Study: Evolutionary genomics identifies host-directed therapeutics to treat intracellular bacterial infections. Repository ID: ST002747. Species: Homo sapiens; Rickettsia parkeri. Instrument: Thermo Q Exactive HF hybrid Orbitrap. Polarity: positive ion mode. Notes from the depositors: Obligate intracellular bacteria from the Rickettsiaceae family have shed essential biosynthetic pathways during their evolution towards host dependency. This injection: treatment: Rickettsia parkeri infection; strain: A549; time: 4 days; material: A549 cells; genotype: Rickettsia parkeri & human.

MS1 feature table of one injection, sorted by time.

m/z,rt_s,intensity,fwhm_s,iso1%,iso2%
260.1603,343,2.2e6,8,12,-
185.1648,343,8.9e5,5,12,-
211.1328,343,2.8e5,37,-,-
305.2181,343,2.3e5,3,-,-
480.3085,344,3.8e5,3,20,-
487.3521,344,2.4e5,2,-,-
84.0808,344,1.8e6,7,-,-
127.1229,345,2.0e6,4,9,-
83.0603,345,1.1e6,2,-,-
812.5430,345,6.1e5,3,56,-
403.2547,345,4.5e5,3,17,-
430.2657,345,4.2e5,3,30,-
405.9678,345,2.5e5,3,-,-
814.5576,346,4.3e5,3,47,-
100.0757,346,2.3e6,6,-,-
444.2815,346,4.3e5,3,25,-
786.5275,346,2.5e5,3,44,-
241.2036,346,5.2e5,3,31,-
196.1590,346,2.5e5,50,-,-
83.0604,347,1.2e6,8,-,-
454.2927,347,5.3e5,3,24,-
259.1474,347,2.9e5,6,-,-
290.1708,347,2.1e6,7,13,-
788.5431,347,1.3e6,4,50,-
134.1175,347,1.2e6,5,-,-
790.5584,348,2.6e6,3,47,13
90.0913,348,9.5e5,2,-,-
173.1284,348,3.2e5,6,-,-
313.1545,348,1.4e6,4,20,-
703.5745,348,1.1e6,6,41,13
389.2391,348,1.0e6,3,14,-
114.0913,348,1.0e6,14,-,-
512.3345,348,3.6e5,4,27,-
227.1865,348,2.5e5,6,-,-
345.2130,349,8.3e5,3,14,-
760.5118,349,6.4e5,3,54,-
440.3132,349,4.6e5,3,23,-
629.5501,349,2.5e5,4,59,-
228.1706,349,3.2e5,5,15,-
262.1105,349,4.9e5,6,-,-
298.1144,350,1.5e6,6,11,-
344.2541,350,1.1e6,5,-,-
90.0913,350,9.8e5,3,-,-
152.0566,350,6.4e5,6,-,-
103.0614,350,3.0e5,4,-,-
358.2071,350,2.6e5,7,21,-
734.4963,350,8.7e5,3,47,13
878.5746,350,7.0e5,3,44,-
876.5596,350,2.7e5,3,54,-
274.1759,351,2.6e6,6,15,-
346.1971,351,4.6e5,4,20,-
401.2392,351,2.3e5,3,-,-
123.0552,351,2.3e6,90,-,-
317.1816,351,6.2e5,3,-,-
337.1423,351,4.0e5,8,-,-
352.1653,351,3.7e5,4,28,-
275.1422,351,3.1e5,8,-,-
471.2812,351,2.6e5,5,22,-
191.1025,352,1.5e6,5,-,-
880.5900,352,8.9e5,3,39,22
506.2607,352,6.6e5,3,25,-
240.1017,352,5.3e5,8,19,-
852.5588,353,4.8e5,3,54,-
304.1865,353,4.9e5,4,18,-
61.0399,354,8.6e5,2,-,-
854.5733,354,3.0e5,3,38,-
112.0505,354,8.1e5,15,-,-
60.0445,354,5.9e5,23,-,-
120.1019,354,2.0e6,9,7,-
102.0549,354,5.7e5,7,-,-
102.0913,354,4.6e5,20,-,-
314.1806,354,3.6e5,9,20,-
130.0499,354,3.4e5,7,-,-
214.1016,356,5.5e5,21,-,-
342.2385,356,2.4e5,12,-,-
275.1599,357,9.1e5,6,11,-
60.0576,357,3.1e5,5,-,-
172.9563,357,5.7e5,19,-,-
272.1602,357,4.0e5,6,15,-
235.1187,357,3.8e5,5,11,-
598.2961,357,2.4e5,2,50,-
106.0862,358,1.6e6,2,-,-
83.0604,358,8.3e5,2,-,-
433.2114,358,3.1e5,3,19,-
246.1447,358,6.9e5,5,12,-
114.0913,360,9.6e5,3,-,-
133.0429,360,2.6e5,4,-,-
102.1277,360,1.6e6,23,-,-
84.0444,360,5.8e5,7,-,-
88.0869,361,1.5e6,3,5,-
89.0709,361,2.1e6,5,-,-
88.0757,361,8.4e5,20,-,-
205.1182,361,9.9e5,5,12,-
318.1810,361,9.7e5,3,20,-
116.0706,361,7.8e5,16,-,-
276.1553,361,3.3e5,5,-,-
303.2387,361,2.5e5,3,-,-
331.1974,361,2.3e5,4,25,-
83.0604,362,9.8e5,22,-,-
314.0914,362,4.8e5,10,-,-
267.1675,362,3.4e5,5,-,-
61.2954,362,2.3e5,5,-,-
444.2449,362,5.1e5,4,23,-
114.0913,363,9.7e5,5,-,-
235.1287,365,2.4e5,5,-,-
100.0757,365,2.2e6,4,-,-
260.1602,365,4.8e5,6,-,-
122.0811,365,2.6e5,22,-,-
274.1759,366,6.6e5,5,12,-
246.1447,367,6.2e5,6,-,-
64.0159,367,3.7e5,17,-,-
321.1653,367,3.0e5,7,18,-
91.0947,367,2.3e5,6,-,-
320.1450,368,3.9e5,6,-,-
334.1606,368,2.7e5,6,-,-
276.1075,368,2.4e6,8,13,-
74.0964,368,2.4e6,10,-,-
265.1545,368,1.1e6,5,-,-
298.0894,368,9.1e5,7,-,-
365.1916,368,4.9e5,4,-,-
147.0765,368,3.9e5,5,-,-
302.1959,369,5.6e5,3,-,-
313.1254,369,5.5e5,4,-,-
93.0738,369,5.4e5,42,-,-
314.0634,369,3.0e5,7,-,-
441.3317,369,8.7e5,3,26,-
358.1719,369,7.0e5,4,-,-
123.1168,369,6.4e5,2,-,-
92.0496,369,3.1e5,2,-,-
137.5229,370,8.0e5,5,-,-
514.2868,370,2.4e6,2,26,-
136.6208,370,7.6e5,5,-,-
547.2505,370,2.4e5,4,-,-
138.0492,371,1.1e6,4,-,-
246.1268,371,5.5e5,5,-,-
77.0389,371,4.0e5,4,-,-
100.0757,371,2.3e6,9,-,-
318.1810,371,1.1e6,3,-,-
114.0914,371,1.0e6,15,-,-
443.2494,371,6.1e5,2,-,-
149.0232,371,4.1e5,46,-,-
210.0583,371,3.1e5,87,-,-
141.0866,371,4.4e5,5,-,-
106.0289,371,4.2e5,6,-,-
93.0575,372,1.5e6,6,-,-
61.0398,372,1.1e6,24,-,-
78.0341,372,2.8e5,4,-,-
92.0497,372,5.4e5,4,-,-
116.0818,372,4.6e5,4,-,-
192.1380,372,3.5e5,29,-,-
107.0702,372,3.2e5,5,-,-
369.0126,372,2.9e5,13,-,-
94.0651,373,2.1e6,6,-,-
441.3319,373,1.3e6,2,-,-
317.1816,373,5.3e5,4,-,-
120.1018,373,4.5e5,7,-,-
133.0758,373,3.3e5,6,-,-
400.0103,373,2.7e5,13,-,-
410.0391,373,2.5e5,12,-,-
485.3585,373,7.4e5,2,-,-
179.1179,373,2.4e5,5,-,-
137.0802,374,2.0e6,6,-,-
135.1015,374,6.7e5,89,-,-
254.2226,374,2.3e5,31,-,-
397.3055,374,3.4e5,3,-,-
270.0847,374,2.3e5,10,-,-
214.1006,375,3.9e5,3,-,-
61.0528,375,7.5e5,4,-,-
258.1446,375,2.9e5,4,-,-
76.0757,376,1.9e6,2,-,-
77.0390,376,3.5e5,3,-,-
181.9882,376,2.4e5,8,-,-
251.1852,376,2.3e5,28,-,-
100.0757,377,2.2e6,2,-,-
350.2072,377,6.2e5,3,14,-
292.0733,377,6.5e5,15,-,-
214.1002,377,6.0e5,10,-,-
180.1594,377,3.7e5,293,-,-
177.0869,378,5.9e5,8,-,-
196.1589,378,2.6e5,26,-,-
345.2131,378,2.5e5,3,-,-
412.2092,378,8.4e5,5,21,-
270.1545,378,6.5e5,5,17,-
85.0284,378,5.1e5,5,-,-
219.1362,378,4.9e5,5,-,-
253.1280,378,3.3e5,5,-,-
575.1243,378,2.3e5,8,38,-
100.0757,379,2.2e6,5,-,-
537.1685,379,1.9e6,7,23,6
313.1253,379,1.6e6,7,-,-
263.1422,379,1.2e6,3,15,-
138.0428,379,6.0e5,10,-,-
196.1800,379,2.4e5,5,-,-
74.0964,379,2.2e6,3,7,-
232.1291,379,5.9e5,6,-,-
314.1459,379,5.6e5,18,-,-
328.2228,379,3.8e5,15,-,-
327.1408,379,3.3e5,8,-,-
77.0790,379,2.7e5,6,-,-
283.1762,380,9.0e5,6,17,-
316.2229,380,6.4e5,3,-,-
307.0437,380,2.0e6,10,-,-
74.0964,380,1.8e6,3,8,-
559.1506,380,8.4e5,8,-,-
215.0483,380,6.8e5,10,-,-
110.0713,380,6.4e5,7,-,-
300.1300,380,4.0e5,5,-,-
197.1285,380,2.4e5,3,-,-
344.1563,380,2.4e5,4,-,-
141.1134,381,6.8e5,6,-,-
77.0390,381,3.2e5,5,-,-
74.0964,382,2.1e6,3,-,-
214.0772,382,5.6e5,32,-,-
234.1447,382,3.6e5,4,-,-
100.0757,382,2.2e6,5,-,-
214.1016,382,6.2e5,24,-,-
214.0310,382,2.3e5,9,-,-
90.0549,383,1.1e6,5,-,-
241.0583,383,6.3e5,6,-,-
304.1653,383,6.0e5,3,20,-
247.1400,383,2.7e5,7,-,-
248.1603,383,2.7e5,7,-,-
427.1797,383,2.5e5,5,-,-
225.0844,383,2.8e6,5,8,-
297.1265,383,8.3e5,4,13,-
187.0534,383,6.0e5,10,-,-
76.0757,383,1.3e6,3,-,-
102.1277,383,1.1e6,16,-,-
546.2812,384,5.2e5,4,28,-
420.1371,384,4.4e5,7,-,-
123.0552,385,2.2e6,17,-,-
90.0550,385,1.1e6,4,-,-
114.0549,385,6.1e5,8,-,-
316.2228,385,1.3e6,3,17,-
261.1443,385,2.6e6,3,11,-
363.2891,385,7.8e5,5,27,-
522.2823,385,6.2e5,4,36,-
221.1131,385,3.7e5,7,-,-
625.3339,385,3.1e5,4,-,-
605.3083,385,3.1e5,5,-,-
228.1958,385,2.7e5,12,-,-
362.2084,385,2.7e5,3,24,-
527.3172,386,2.8e6,4,18,3
623.3188,386,1.6e6,5,33,-
641.3487,386,8.0e5,5,43,12
191.1025,386,7.4e5,6,-,-
471.3542,386,4.2e5,4,26,-
304.1864,386,4.0e5,3,-,-
548.2961,386,3.8e5,4,26,-
431.7970,386,2.5e5,3,37,-
214.0800,386,6.2e5,18,-,-
703.5745,386,3.0e5,6,46,14
95.0491,387,4.3e5,88,-,-
214.0737,387,2.4e5,21,-,-
640.3453,387,2.4e6,5,-,-
147.0763,387,5.7e5,5,-,-
86.0600,387,5.6e5,9,-,-
603.3531,387,3.8e5,4,28,-
309.1378,387,2.8e5,4,-,-
104.0706,387,2.7e5,10,-,-
291.1005,388,7.0e5,7,-,-
512.3345,388,3.9e5,3,22,-
104.0818,388,3.5e5,5,-,-
337.1422,388,2.8e5,7,-,-
638.3297,388,1.1e6,3,34,-
621.3029,388,6.6e5,3,39,-
153.0538,388,3.2e5,6,-,-
361.2734,388,3.1e5,3,25,-
244.1289,388,2.3e5,4,-,-
141.1134,388,1.0e6,8,-,-
122.0811,388,3.2e5,17,-,-
303.1060,388,3.1e5,2,-,-
331.1975,389,3.1e5,5,-,-
190.0125,389,2.5e5,3,-,-
196.0939,389,2.3e5,5,-,-
174.0386,389,1.0e6,3,-,-
164.1281,389,5.0e5,7,9,-
339.2891,389,3.5e5,3,19,-
614.3297,389,3.1e5,4,31,-
597.3035,390,3.0e5,4,33,-
498.2827,390,1.6e6,3,28,6
382.2195,390,1.5e6,3,15,-
146.1651,390,1.0e6,7,9,-
461.3331,390,7.8e5,2,31,-
275.2078,390,3.6e5,3,-,-
253.1523,390,3.5e5,3,-,-
499.2514,390,3.1e5,3,32,-
433.2653,390,2.6e5,3,-,-
232.1676,390,3.2e5,4,-,-
304.1654,391,1.8e6,3,18,-
146.9803,391,5.7e5,5,-,-
509.3348,391,3.2e5,3,-,-
612.3141,391,2.5e5,3,26,-
332.1812,391,2.3e5,3,-,-
214.1052,391,2.4e5,9,-,-
100.0757,392,2.1e6,8,-,-
141.1134,392,9.4e5,9,-,-
116.0706,392,7.6e5,6,-,-
132.1018,392,6.6e5,47,8,-
316.2228,392,5.0e5,4,18,-
341.3047,392,2.9e5,3,-,-
98.9842,392,2.5e5,5,-,-
118.0862,392,1.4e6,43,-,-
114.0913,392,9.2e5,20,-,-
61.0398,392,8.0e5,5,-,-
136.0617,392,7.2e5,18,6,-
327.0079,392,7.0e5,186,-,-
229.0640,392,2.7e5,4,-,-
196.1802,392,2.3e5,13,-,-
74.0964,393,1.9e6,11,-,-
599.3189,393,1.3e6,3,33,-
581.3082,393,5.6e5,3,29,-
259.1287,393,3.7e5,2,-,-
74.0600,393,2.9e5,9,-,-
616.3453,393,8.8e5,3,31,-
571.2876,393,2.9e5,3,34,-
173.0920,393,2.6e5,3,-,-
268.1037,393,2.5e5,4,-,-
588.3142,393,2.3e5,3,-,-
150.1124,394,1.9e6,7,-,-
263.1422,394,1.5e6,4,12,10
215.0483,394,1.3e6,2,8,-
313.1327,394,2.5e5,3,-,-
100.0757,394,2.1e6,5,-,-
146.1175,394,6.6e5,7,-,-
274.1648,394,2.8e5,3,-,-
329.1494,395,1.3e6,3,20,-
573.3033,395,8.5e5,3,33,9
274.0919,395,4.3e5,3,-,-
588.3544,395,2.7e5,3,45,-
577.3635,395,9.5e5,3,59,-
292.1025,395,5.5e5,3,16,-
555.2927,395,3.2e5,3,37,-
590.3298,395,3.2e5,2,25,-
74.0964,396,1.4e6,3,-,-
295.1650,397,5.3e5,5,-,-
100.0757,398,1.6e6,13,-,-
495.2381,398,3.3e5,3,25,-
129.1022,399,4.6e5,3,-,-
119.0685,401,3.1e5,9,-,-
717.0608,403,2.5e6,9,8,39
709.0727,403,2.5e6,9,10,-
265.1117,403,2.3e6,3,13,4
552.0600,403,5.5e5,9,-,-
707.0755,403,5.3e5,10,9,-
122.0713,403,5.2e5,3,8,-
338.0500,403,4.6e5,10,-,-
446.0535,403,4.3e5,10,25,55
554.0570,403,4.3e5,8,-,-
716.0616,403,4.0e5,8,-,-
444.0564,403,3.9e5,10,30,-
551.0614,403,3.8e5,9,-,-
499.0568,403,3.6e5,10,-,-
721.0548,403,3.4e5,9,-,-
497.0597,403,2.9e5,9,14,-
501.0538,403,2.6e5,11,-,-
179.0406,403,2.6e5,10,-,-
177.0434,403,2.6e5,11,-,-
114.0914,404,8.2e5,3,-,-
553.0586,404,5.9e5,8,-,-
340.0471,404,3.7e5,10,-,-
555.0555,404,2.6e5,8,-,-
132.0880,404,3.3e5,3,-,-
131.1179,405,2.2e6,3,6,-
114.0914,405,8.9e5,3,-,-
665.3062,405,2.7e5,3,27,-
249.1267,406,3.0e5,3,-,-
120.0808,407,1.0e6,1,-,-
128.1310,407,3.6e5,1,-,-
79.9897,407,2.5e5,3,-,-
188.0706,408,1.9e6,4,11,-
192.0957,408,9.2e5,4,-,-
209.1222,408,5.8e5,4,-,-
193.1024,408,3.5e5,5,18,-
562.5248,408,2.9e5,4,-,-
191.0894,409,2.5e5,5,-,-
120.0808,410,2.3e6,5,8,-
91.9664,410,3.0e5,7,-,-
194.1176,410,2.9e5,3,-,-
128.1310,411,1.2e6,4,8,-
173.1301,411,3.6e5,5,-,-
752.9281,412,1.1e6,6,14,-
186.8282,412,8.1e5,5,-,-
79.9897,412,7.8e5,6,-,-
750.9311,412,5.5e5,6,-,-
214.0848,412,5.3e5,4,-,-
760.9166,412,3.0e5,6,-,-
122.9245,412,2.8e5,5,-,-
728.0047,412,2.4e5,8,-,-
252.0454,412,1.9e6,7,11,9
116.8908,412,1.1e6,6,-,-
756.9224,412,1.1e6,6,13,59
188.8254,412,6.5e5,5,-,-
775.8546,412,5.5e5,5,11,92
773.8576,412,4.5e5,4,12,-
262.7579,412,3.1e5,5,-,-
234.1254,412,2.5e5,7,-,-
260.7606,412,2.5e5,4,-,-
574.9863,412,2.3e5,7,-,-
583.4539,412,2.3e5,6,-,-
